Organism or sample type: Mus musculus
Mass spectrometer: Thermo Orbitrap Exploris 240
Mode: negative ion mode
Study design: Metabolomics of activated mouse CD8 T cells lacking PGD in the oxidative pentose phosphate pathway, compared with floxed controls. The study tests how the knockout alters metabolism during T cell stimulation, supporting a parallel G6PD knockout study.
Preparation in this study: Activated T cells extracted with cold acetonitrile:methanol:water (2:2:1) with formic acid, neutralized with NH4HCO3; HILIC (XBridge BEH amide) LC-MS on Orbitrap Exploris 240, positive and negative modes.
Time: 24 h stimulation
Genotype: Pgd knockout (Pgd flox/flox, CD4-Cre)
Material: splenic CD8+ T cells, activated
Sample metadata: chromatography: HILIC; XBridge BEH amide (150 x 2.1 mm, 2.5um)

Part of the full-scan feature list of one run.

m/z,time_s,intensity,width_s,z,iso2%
296.259,142,2.0e6,5,1,-
241.056,142,1.1e6,9,-,-
233.155,143,1.7e7,7,1,1
199.170,143,5.0e6,4,1,-
268.228,143,1.8e6,5,1,-
244.137,143,7.9e5,5,-,-
165.041,144,1.4e7,6,1,6
129.056,144,7.9e6,6,1,-
149.009,144,2.2e6,6,-,-
351.183,144,1.7e6,5,1,11
166.040,144,1.4e6,6,-,-
269.212,144,1.2e6,5,1,-
205.159,145,2.9e8,6,1,1
265.181,145,5.3e6,6,1,-
411.325,145,5.0e6,5,1,-
202.079,145,1.6e6,5,-,-
356.315,145,1.3e6,5,1,-
299.259,145,8.4e5,7,1,-
353.047,146,2.6e7,7,1,3
313.078,146,1.6e7,6,-,-
314.077,146,2.9e6,6,1,8
381.194,146,2.4e6,5,1,7
315.075,146,2.3e6,5,-,-
297.047,146,2.1e6,6,-,-
185.154,146,2.0e6,5,1,-
176.021,146,8.0e5,7,2,-
373.043,146,7.9e5,7,1,16
277.166,147,2.6e7,6,1,6
337.187,147,1.4e7,6,1,6
333.091,147,4.8e6,5,2,-
278.166,147,1.5e6,5,1,11
248.165,147,1.1e6,5,1,-
221.154,147,9.3e5,6,1,-
211.134,148,1.1e7,6,1,-
91.022,148,4.0e6,4,-,-
171.139,148,3.0e6,3,1,-
224.028,149,1.5e6,4,-,-
239.060,150,3.0e7,6,1,10
223.028,150,1.1e7,4,1,9
94.981,150,2.2e6,8,-,-
253.145,150,9.3e5,5,1,-
232.171,150,7.8e5,5,1,-
80.917,151,1.7e6,19,-,-
78.919,151,1.6e6,11,-,-
271.228,151,9.0e5,6,1,-
157.123,152,1.3e6,5,1,-
473.218,154,4.5e6,5,1,4
169.850,154,3.5e6,19,1,29
203.869,154,2.4e6,4,-,-
167.852,154,2.3e6,7,-,-
205.867,154,2.1e6,4,1,21
116.935,154,1.9e6,3,-,-
293.161,154,1.3e6,4,1,6
258.782,154,8.3e5,18,-,-
143.108,156,1.4e6,3,1,-
94.981,157,2.7e6,4,-,-
498.289,157,1.4e6,5,1,4
149.061,157,1.1e6,5,1,-
114.936,158,5.5e6,9,1,46
225.062,158,1.1e6,5,1,5
165.041,159,7.1e6,5,1,7
333.092,159,3.6e6,12,1,2
149.010,159,1.1e6,5,-,-
251.114,159,9.4e5,5,1,4
147.085,162,2.4e7,5,1,3
207.106,162,5.4e6,5,1,3
94.981,162,3.6e6,14,-,-
320.102,162,2.4e6,6,2,-
121.030,164,1.2e6,8,1,-
87.009,165,1.4e6,28,-,-
352.040,166,1.9e6,5,2,-
387.037,166,1.5e6,8,1,101
307.112,167,3.3e7,9,1,4
370.107,167,5.5e6,5,1,3
293.646,167,9.8e5,4,2,-
87.009,168,3.5e6,4,1,2
115.077,168,1.2e6,4,-,-
176.072,169,1.9e6,3,1,-
262.579,169,1.4e6,4,2,-
192.049,169,1.3e6,4,1,3
289.120,169,8.7e5,4,-,-
526.165,170,4.6e6,4,1,4
429.628,170,9.5e5,4,2,-
178.087,170,9.2e5,3,1,-
75.009,171,4.2e7,5,1,1
584.357,171,1.8e6,5,1,5
556.326,171,1.7e6,5,1,6
123.902,172,2.0e6,4,-,-
75.009,173,3.8e7,6,1,1
94.981,173,2.0e6,8,-,-
214.833,174,8.7e5,11,-,-
75.009,175,3.2e7,4,-,-
75.009,178,3.2e7,5,-,-
96.970,179,1.4e6,6,-,-
87.009,179,1.1e6,8,-,-
75.009,182,3.5e7,20,-,-
96.970,182,2.2e6,15,-,-
125.900,182,1.6e6,8,-,-
123.902,183,2.3e6,4,-,-
343.087,184,2.5e6,9,1,36
96.970,184,2.2e6,7,-,-
370.107,184,1.9e6,17,-,-
98.967,184,8.6e5,16,-,-
123.902,186,2.1e6,17,-,-
94.981,195,1.7e6,17,-,-
123.902,197,1.4e6,10,-,-
80.917,197,1.1e6,6,-,-
94.981,198,1.5e6,4,-,-
78.919,199,1.1e6,3,-,-
75.009,200,2.0e7,4,-,-
192.067,200,1.2e6,6,1,-
94.981,201,1.5e6,6,-,-
80.917,201,1.3e6,4,-,-
75.009,202,1.9e7,8,-,-
78.919,202,1.4e6,7,-,-
94.981,204,1.5e6,14,-,-
134.866,206,8.6e5,15,-,-
80.917,207,1.7e6,5,-,-
78.919,207,1.6e6,12,-,-
98.967,207,8.2e5,15,-,-
132.868,207,8.1e5,14,-,-
96.970,209,2.1e6,19,-,-
125.900,209,1.0e6,14,-,-
75.009,210,3.7e6,7,-,-
134.866,212,8.8e5,9,-,-
255.233,213,5.7e6,27,1,1
178.815,213,8.1e5,19,-,-
96.970,214,1.4e6,4,-,-
129.056,214,1.2e6,11,-,-
80.917,215,2.0e6,12,-,-
94.981,215,1.4e6,6,-,-
78.919,216,1.8e6,11,-,-
178.815,216,8.7e5,5,-,-
353.047,218,5.1e6,36,1,4
123.902,218,1.4e6,5,-,-
125.900,221,1.1e6,6,-,-
96.970,222,1.9e6,5,-,-
94.981,222,1.3e6,5,-,-
80.917,222,1.2e6,6,-,-
134.866,224,9.1e5,13,-,-
227.202,229,9.0e5,25,1,-
307.113,230,1.6e6,5,1,-
134.866,231,9.5e5,12,-,-
199.171,235,9.4e5,8,1,-
87.009,236,8.6e6,4,1,6
135.045,236,1.4e6,3,1,-
125.900,236,1.2e6,24,-,-
171.139,236,1.0e6,6,1,-
530.092,236,9.1e5,5,1,4
333.092,237,1.7e7,4,1,4
149.061,237,6.8e6,4,1,-
498.289,237,2.4e6,4,1,4
301.052,237,1.3e6,4,1,35
253.145,237,1.2e6,4,1,-
157.124,237,1.2e6,5,1,-
241.031,237,1.1e6,5,1,33
289.102,237,1.0e6,4,1,-
188.075,237,8.0e5,3,-,-
307.112,238,7.2e7,4,1,4
343.087,238,1.7e7,5,1,36
87.009,238,1.4e7,4,1,3
96.970,238,3.8e6,4,-,-
143.108,238,2.9e6,5,1,-
265.075,238,2.8e6,4,1,-
101.061,238,2.6e6,4,1,-
115.077,238,2.2e6,4,1,-
123.902,238,2.1e6,21,-,-
98.967,238,2.0e6,4,-,-
174.059,238,1.5e6,4,1,4
129.092,238,1.3e6,4,-,-
241.073,238,1.2e6,4,-,-
85.029,238,9.7e5,4,-,-
615.232,238,9.4e5,4,-,-
96.970,239,5.4e6,7,-,-
121.030,239,3.0e6,3,-,-
192.067,239,1.7e6,6,-,-
132.868,239,9.9e5,12,-,-
96.970,240,5.2e6,3,-,-
98.967,241,1.9e6,15,-,-
125.900,241,1.5e6,5,-,-
96.970,243,4.8e6,10,-,-
96.970,244,4.1e6,3,-,-
123.902,244,2.0e6,9,-,-
134.866,246,1.1e6,7,-,-
132.868,246,1.1e6,7,-,-
94.981,247,1.3e6,34,-,-
123.902,248,1.9e6,7,-,-
121.030,248,8.8e5,8,-,-
192.067,251,2.1e6,10,1,-
96.970,252,4.4e6,4,-,-
178.051,252,9.0e5,7,1,-
123.902,255,1.4e6,12,-,-
125.900,255,1.1e6,9,-,-
98.967,258,1.3e6,10,-,-
87.009,258,1.0e6,7,-,-
132.868,258,8.9e5,8,-,-
349.105,259,9.8e5,8,1,41
134.866,260,9.9e5,5,-,-
92.928,260,9.1e5,9,-,-
125.900,265,1.0e6,19,-,-
